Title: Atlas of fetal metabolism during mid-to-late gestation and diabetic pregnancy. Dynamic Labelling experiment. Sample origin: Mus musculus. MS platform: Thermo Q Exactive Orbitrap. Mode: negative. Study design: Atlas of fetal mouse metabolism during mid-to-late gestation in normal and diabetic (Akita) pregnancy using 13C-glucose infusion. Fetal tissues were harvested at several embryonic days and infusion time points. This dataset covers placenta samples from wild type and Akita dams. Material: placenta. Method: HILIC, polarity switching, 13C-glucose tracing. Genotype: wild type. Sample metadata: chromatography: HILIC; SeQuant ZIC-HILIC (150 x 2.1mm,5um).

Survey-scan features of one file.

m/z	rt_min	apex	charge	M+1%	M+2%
203.031	3.27	3.2e4	-	-	-
199.037	3.27	2.0e4	-	-	-
163.039	3.32	6.8e4	-	-	-
328.155	3.32	2.0e4	-	-	-
172.992	3.32	1.9e4	-	-	-
426.974	3.32	1.7e4	-	-	-
125.899	3.32	1.2e4	-	-	-
188.050	3.38	1.0e5	-	-	-
417.974	3.38	6.9e4	-	-	-
272.018	3.38	3.3e4	-	-	-
167.930	3.38	3.1e4	-	-	-
249.149	3.38	3.0e4	-	-	-
222.029	3.43	6.6e4	-	-	-
74.023	3.43	5.7e4	-	-	-
321.010	3.43	4.0e4	-	-	-
261.149	3.43	3.4e4	-	-	-
288.070	3.43	3.3e4	-	-	-
279.067	3.43	2.5e4	-	-	-
394.850	3.43	2.4e4	-	-	-
369.968	3.43	1.8e4	-	-	-
192.064	3.49	8.4e4	-	-	-
244.905	3.49	6.1e4	-	-	-
310.877	3.49	5.7e4	-	-	-
416.840	3.49	5.3e4	-	-	-
196.064	3.49	3.6e4	-	-	-
167.052	3.49	3.1e4	-	-	-
562.796	3.49	3.0e4	-	-	-
213.063	3.49	2.9e4	-	-	-
361.003	3.49	2.7e4	-	-	-
278.929	3.49	2.7e4	-	-	-
266.089	3.49	2.4e4	-	-	-
182.922	3.49	1.9e4	-	-	-
375.158	3.49	1.8e4	-	-	-
187.083	3.49	1.6e4	-	-	-
71.012	3.54	1.2e5	-	-	-
246.897	3.54	1.0e5	-	-	-
115.019	3.54	9.7e4	-	-	-
92.038	3.54	7.1e4	-	-	-
246.056	3.54	7.0e4	-	-	-
192.997	3.54	4.9e4	-	-	-
270.974	3.54	4.7e4	-	-	-
589.909	3.54	4.5e4	-	-	-
302.065	3.54	3.9e4	-	-	-
359.124	3.54	3.8e4	-	-	-
288.887	3.54	3.7e4	-	-	-
92.042	3.54	3.3e4	-	-	-
326.187	3.54	2.9e4	-	-	-
286.924	3.54	2.8e4	-	-	-
312.171	3.54	2.7e4	-	-	-
118.029	3.54	2.7e4	-	-	-
139.937	3.54	2.4e4	-	-	-
177.091	3.54	2.1e4	-	-	-
260.128	3.54	1.9e4	-	-	-
522.804	3.54	1.9e4	-	-	-
424.885	3.54	1.8e4	-	-	-
132.025	3.54	1.6e4	-	-	-
297.046	3.54	1.6e4	-	-	-
188.050	3.60	1.3e5	-	-	-
224.021	3.60	1.3e5	-	-	-
89.032	3.60	1.2e5	-	-	-
286.889	3.60	8.8e4	-	-	-
352.861	3.60	7.5e4	-	-	-
458.825	3.60	2.8e4	-	-	-
350.108	3.60	2.6e4	-	-	-
226.082	3.60	2.6e4	-	-	-
145.013	3.60	2.0e4	-	-	-
73.028	3.65	1.1e5	-	-	-
392.853	3.65	4.6e4	-	-	-
248.894	3.65	3.8e4	-	-	-
201.056	3.65	3.7e4	-	-	-
248.053	3.65	3.5e4	-	-	-
328.044	3.65	2.6e4	-	-	-
223.038	3.65	2.4e4	-	-	-
248.079	3.65	2.2e4	-	-	-
277.183	3.65	1.8e4	-	-	-
329.976	3.65	1.7e4	-	-	-
271.227	3.65	1.4e4	-	-	-
360.070	3.71	6.2e4	-	-	-
180.925	3.71	5.5e4	-	-	-
317.124	3.71	3.1e4	-	-	-
254.248	3.71	2.2e4	-	-	-
198.953	3.71	2.1e4	-	-	-
377.141	3.71	1.1e4	-	-	-
219.076	3.76	3.7e4	-	-	-
202.028	3.76	3.7e4	-	-	-
224.012	3.76	2.7e4	-	-	-
308.124	3.76	2.1e4	-	-	-
251.078	3.76	1.9e4	-	-	-
319.940	3.76	1.4e4	-	-	-
846.584	3.76	1.3e4	-	-	-
168.065	3.76	8.9e3	-	-	-
204.063	3.82	9.2e4	-	-	-
173.983	3.82	7.9e4	-	-	-
254.075	3.82	3.4e4	-	-	-
209.089	3.82	3.3e4	-	-	-
213.976	3.82	2.5e4	-	-	-
521.955	3.82	2.2e4	-	-	-
279.948	3.82	1.7e4	-	-	-
282.279	3.82	1.4e4	-	-	-
172.141	3.82	9.8e3	-	-	-
149.044	3.87	3.6e4	-	-	-
159.076	3.87	3.1e4	-	-	-
166.045	3.87	2.3e4	-	-	-
101.979	3.87	2.3e4	-	-	-
118.003	3.87	1.2e4	-	-	-
130.930	3.87	1.0e4	-	-	-
144.065	3.87	9.9e3	-	-	-
164.057	3.92	5.5e4	-	-	-
96.987	3.92	1.9e4	-	-	-
322.113	3.92	1.9e4	-	-	-
147.065	3.92	1.2e4	-	-	-
185.092	3.92	1.1e4	-	-	-
173.008	3.98	5.3e4	-	-	-
220.092	3.98	4.8e4	-	-	-
218.102	3.98	4.7e4	-	-	-
296.099	3.98	3.5e4	-	-	-
265.043	3.98	3.2e4	-	-	-
110.035	3.98	2.2e4	-	-	-
200.055	3.98	1.2e4	-	-	-
120.995	3.98	1.2e4	-	-	-
411.126	3.98	1.0e4	-	-	-
125.899	3.98	8.4e3	-	-	-
181.035	3.98	8.0e3	-	-	-
243.061	4.03	9.8e4	1	12	-
155.008	4.03	8.0e4	-	-	-
195.043	4.03	5.6e4	-	-	-
154.946	4.03	5.4e4	-	-	-
196.071	4.03	4.8e4	-	-	-
189.087	4.03	3.0e4	-	-	-
150.012	4.03	2.8e4	-	-	-
201.112	4.03	2.7e4	-	-	-
267.059	4.03	2.5e4	-	-	-
156.011	4.03	2.4e4	-	-	-
110.023	4.03	2.3e4	-	-	-
190.008	4.03	2.0e4	-	-	-
176.055	4.03	1.9e4	-	-	-
305.036	4.03	1.6e4	-	-	-
447.208	4.03	1.5e4	-	-	-
293.898	4.03	1.1e4	-	-	-
272.921	4.03	1.0e4	-	-	-
210.080	4.03	9.6e3	-	-	-
245.077	4.09	1.1e5	-	-	-
150.016	4.09	6.7e4	-	-	-
198.112	4.09	6.5e4	-	-	-
140.985	4.09	3.3e4	-	-	-
253.049	4.09	2.6e4	-	-	-
209.053	4.09	2.4e4	-	-	-
139.050	4.09	1.7e4	-	-	-
135.065	4.09	1.5e4	-	-	-
174.040	4.09	1.4e4	-	-	-
166.007	4.09	1.1e4	-	-	-
219.113	4.09	1.0e4	-	-	-
172.957	4.15	7.6e4	-	-	-
197.004	4.15	4.0e4	-	-	-
126.018	4.15	3.9e4	-	-	-
91.039	4.15	3.0e4	-	-	-
302.969	4.15	2.9e4	-	-	-
262.977	4.15	2.6e4	-	-	-
236.997	4.15	2.4e4	-	-	-
232.924	4.15	1.5e4	-	-	-
401.937	4.15	1.3e4	-	-	-
467.908	4.15	1.2e4	-	-	-
131.044	4.15	9.9e3	-	-	-
178.933	4.15	9.9e3	-	-	-
169.052	4.15	9.0e3	-	-	-
187.071	4.20	1.3e5	1	11	-
168.026	4.20	7.4e4	-	-	-
313.137	4.20	6.4e4	-	-	-
279.038	4.20	5.4e4	-	-	-
218.019	4.20	4.5e4	-	-	-
144.029	4.20	3.8e4	-	-	-
186.112	4.20	3.5e4	-	-	-
295.973	4.20	2.3e4	-	-	-
281.054	4.20	2.3e4	-	-	-
82.028	4.20	2.1e4	-	-	-
281.035	4.20	1.9e4	-	-	-
255.981	4.20	1.6e4	-	-	-
245.038	4.20	1.6e4	-	-	-
179.079	4.20	1.6e4	-	-	-
142.050	4.20	1.3e4	-	-	-
273.991	4.20	1.2e4	-	-	-
361.945	4.20	1.1e4	-	-	-
583.916	4.20	9.6e3	-	-	-
94.982	4.20	9.2e3	-	-	-
70.028	4.20	8.7e3	-	-	-
359.869	4.20	8.7e3	-	-	-
144.044	4.26	9.8e4	-	-	-
74.023	4.26	9.7e4	-	-	-
207.076	4.26	7.2e4	-	-	-
130.090	4.26	5.4e4	-	-	-
188.045	4.26	5.2e4	-	-	-
104.034	4.26	3.1e4	-	-	-
208.019	4.26	2.4e4	-	-	-
84.044	4.26	2.2e4	-	-	-
229.058	4.26	2.1e4	-	-	-
253.118	4.26	2.0e4	-	-	-
229.071	4.26	1.3e4	-	-	-
455.083	4.26	1.1e4	-	-	-
136.990	4.26	1.1e4	-	-	-
299.122	4.26	1.0e4	-	-	-
122.035	4.26	8.5e3	-	-	-
283.163	4.31	5.3e4	-	-	-
170.078	4.31	4.2e4	-	-	-
158.081	4.31	4.1e4	-	-	-
131.083	4.31	3.2e4	-	-	-
134.893	4.31	2.7e4	-	-	-
417.179	4.31	2.6e4	-	-	-
226.082	4.31	2.0e4	-	-	-
176.001	4.31	1.8e4	-	-	-
183.065	4.31	1.8e4	-	-	-
132.866	4.31	1.4e4	-	-	-
418.182	4.31	1.4e4	-	-	-
176.070	4.31	1.3e4	-	-	-
150.000	4.31	1.2e4	-	-	-
286.999	4.31	1.2e4	-	-	-
208.984	4.31	1.1e4	-	-	-
447.978	4.31	1.0e4	-	-	-
225.076	4.31	9.2e3	-	-	-
130.091	4.37	7.0e4	-	-	-
203.066	4.37	5.3e4	-	-	-
301.119	4.37	5.1e4	-	-	-
161.044	4.37	4.9e4	-	-	-
106.979	4.37	3.2e4	-	-	-
225.054	4.37	2.7e4	-	-	-
130.092	4.37	2.4e4	-	-	-
366.103	4.37	2.4e4	-	-	-
174.016	4.37	1.9e4	-	-	-
105.054	4.37	1.0e4	-	-	-
185.021	4.42	9.2e4	-	-	-
113.023	4.42	4.1e4	-	-	-
312.952	4.42	2.7e4	-	-	-
310.973	4.42	2.6e4	-	-	-
97.028	4.42	1.4e4	-	-	-
159.028	4.42	1.2e4	-	-	-
188.035	4.48	8.1e4	-	-	-
205.008	4.48	7.4e4	-	-	-
204.969	4.48	5.6e4	-	-	-
246.980	4.48	4.9e4	-	-	-
103.014	4.48	4.6e4	-	-	-
137.034	4.48	4.3e4	-	-	-
288.991	4.48	4.1e4	-	-	-
182.056	4.48	3.2e4	-	-	-
342.122	4.48	2.9e4	-	-	-
123.005	4.48	2.2e4	-	-	-
182.987	4.48	1.7e4	-	-	-
104.994	4.48	1.6e4	-	-	-
186.997	4.48	1.4e4	-	-	-
207.015	4.48	1.4e4	-	-	-
404.166	4.48	1.4e4	-	-	-
256.093	4.48	1.2e4	-	-	-
319.076	4.53	1.1e5	-	-	-
294.992	4.53	1.0e5	-	-	-
142.995	4.53	9.0e4	-	-	-
100.039	4.53	7.4e4	-	-	-
183.026	4.53	6.1e4	-	-	-
173.081	4.53	6.1e4	-	-	-
83.012	4.53	3.5e4	-	-	-
270.101	4.53	3.3e4	-	-	-
180.032	4.53	3.2e4	-	-	-
293.996	4.53	2.8e4	-	-	-
180.099	4.53	2.8e4	-	-	-
141.015	4.53	2.5e4	-	-	-
340.130	4.53	2.3e4	-	-	-
250.066	4.53	1.6e4	-	-	-
226.096	4.53	1.5e4	-	-	-
136.942	4.53	1.3e4	-	-	-
158.045	4.53	1.2e4	-	-	-
150.038	4.59	1.3e5	-	-	-
155.045	4.59	1.2e5	-	-	-
224.089	4.59	7.5e4	-	-	-
145.049	4.59	5.7e4	-	-	-
322.059	4.59	5.6e4	-	-	-
286.090	4.59	5.6e4	-	-	-
225.098	4.59	2.7e4	-	-	-
350.108	4.59	2.2e4	-	-	-
199.036	4.59	2.0e4	-	-	-
492.170	4.59	1.8e4	-	-	-
208.097	4.59	1.3e4	-	-	-
78.965	4.59	1.2e4	-	-	-
288.097	4.59	1.2e4	-	-	-
160.096	4.64	1.3e5	-	-	-
113.034	4.64	1.1e5	-	-	-
259.129	4.64	1.0e5	-	-	-
270.083	4.64	7.4e4	1	30	-
157.024	4.64	5.9e4	-	-	-
268.070	4.64	4.8e4	-	-	-
348.090	4.64	4.3e4	-	-	-
178.053	4.64	3.3e4	-	-	-
293.113	4.64	3.1e4	-	-	-
116.065	4.64	2.9e4	-	-	-
281.088	4.64	2.8e4	-	-	-
272.089	4.64	2.4e4	-	-	-
145.001	4.64	2.2e4	-	-	-
307.104	4.64	2.2e4	-	-	-
386.181	4.64	2.1e4	-	-	-
169.086	4.64	1.7e4	-	-	-
291.199	4.64	1.5e4	-	-	-
351.055	4.64	1.5e4	-	-	-
173.025	4.64	1.3e4	-	-	-
242.175	4.64	1.2e4	-	-	-
264.160	4.64	9.7e3	-	-	-
406.133	4.69	1.3e5	1	19	-
264.108	4.69	1.0e5	-	-	-
158.117	4.69	8.3e4	-	-	-
384.151	4.69	5.4e4	-	-	-
304.103	4.69	3.4e4	-	-	-
381.187	4.69	3.3e4	-	-	-
242.042	4.69	3.2e4	-	-	-
192.032	4.69	3.1e4	-	-	-
267.088	4.69	2.7e4	-	-	-
267.085	4.69	2.6e4	-	-	-
165.075	4.69	2.5e4	-	-	-
470.187	4.69	2.5e4	-	-	-
190.071	4.69	2.3e4	-	-	-
160.948	4.69	2.0e4	-	-	-
266.115	4.69	2.0e4	-	-	-
199.096	4.69	1.9e4	-	-	-
116.077	4.69	1.7e4	-	-	-
160.124	4.69	1.6e4	-	-	-
223.108	4.69	1.1e4	-	-	-
243.086	4.69	1.1e4	-	-	-
235.181	4.69	1.0e4	-	-	-
279.232	4.69	9.4e3	-	-	-
171.076	4.74	1.3e5	-	-	-
116.066	4.74	9.0e4	-	-	-
187.084	4.74	6.8e4	-	-	-
141.066	4.74	4.4e4	-	-	-
142.065	4.74	4.4e4	-	-	-
189.076	4.74	4.1e4	-	-	-
325.113	4.74	3.5e4	-	-	-
419.062	4.74	3.4e4	-	-	-
128.070	4.74	3.4e4	-	-	-
159.091	4.74	3.3e4	-	-	-
498.265	4.74	3.3e4	-	-	-
615.343	4.74	3.2e4	-	-	-
209.066	4.74	2.8e4	-	-	-
134.972	4.74	2.8e4	-	-	-
192.102	4.74	2.8e4	-	-	-
200.103	4.74	2.7e4	-	-	-
166.045	4.74	2.6e4	-	-	-
84.008	4.74	2.5e4	-	-	-
220.118	4.74	2.4e4	-	-	-
227.091	4.74	2.1e4	-	-	-
195.050	4.74	1.9e4	-	-	-
437.073	4.74	1.9e4	-	-	-
732.423	4.74	1.9e4	-	-	-
116.078	4.74	1.8e4	-	-	-
111.044	4.74	1.7e4	-	-	-
217.015	4.74	1.7e4	-	-	-
184.060	4.74	1.6e4	-	-	-
178.992	4.74	1.6e4	-	-	-
114.957	4.74	1.6e4	-	-	-
169.103	4.74	1.5e4	-	-	-
200.172	4.74	1.3e4	-	-	-
143.045	4.74	1.3e4	-	-	-
221.081	4.74	1.3e4	-	-	-
279.098	4.74	1.3e4	-	-	-
241.071	4.74	1.1e4	-	-	-
139.075	4.74	1.1e4	-	-	-
216.087	4.74	9.6e3	-	-	-
155.034	4.74	9.3e3	-	-	-
81.044	4.79	9.5e4	-	-	-
434.210	4.79	7.4e4	-	-	-
86.023	4.79	6.2e4	-	-	-
198.991	4.79	6.2e4	-	-	-
216.098	4.79	5.9e4	-	-	-
125.034	4.79	5.9e4	-	-	-
162.956	4.79	5.7e4	-	-	-
763.465	4.79	5.5e4	1	41	-
122.974	4.79	5.0e4	-	-	-
295.150	4.79	5.0e4	-	-	-
134.081	4.79	4.9e4	-	-	-
646.386	4.79	4.6e4	-	-	-
529.307	4.79	4.5e4	1	24	-
181.035	4.79	4.3e4	-	-	-
157.097	4.79	4.1e4	-	-	-
117.067	4.79	3.9e4	-	-	-
443.123	4.79	3.6e4	-	-	-
635.271	4.79	3.6e4	-	-	-
551.289	4.79	3.4e4	-	-	-
184.108	4.79	3.0e4	-	-	-
265.056	4.79	2.8e4	-	-	-
201.076	4.79	2.4e4	-	-	-
182.048	4.79	2.3e4	-	-	-
204.079	4.79	1.9e4	-	-	-
169.104	4.79	1.9e4	-	-	-
215.091	4.79	1.8e4	-	-	-
188.092	4.79	1.6e4	-	-	-
785.447	4.79	1.5e4	-	-	-
200.053	4.79	1.5e4	-	-	-
162.076	4.79	1.5e4	-	-	-
266.089	4.79	1.4e4	-	-	-
89.041	4.79	1.3e4	-	-	-
153.091	4.79	1.3e4	-	-	-
299.258	4.79	1.3e4	-	-	-
220.082	4.79	1.2e4	-	-	-
138.969	4.79	1.2e4	-	-	-
172.060	4.79	1.2e4	-	-	-
331.266	4.79	1.2e4	-	-	-
255.132	4.79	1.1e4	-	-	-
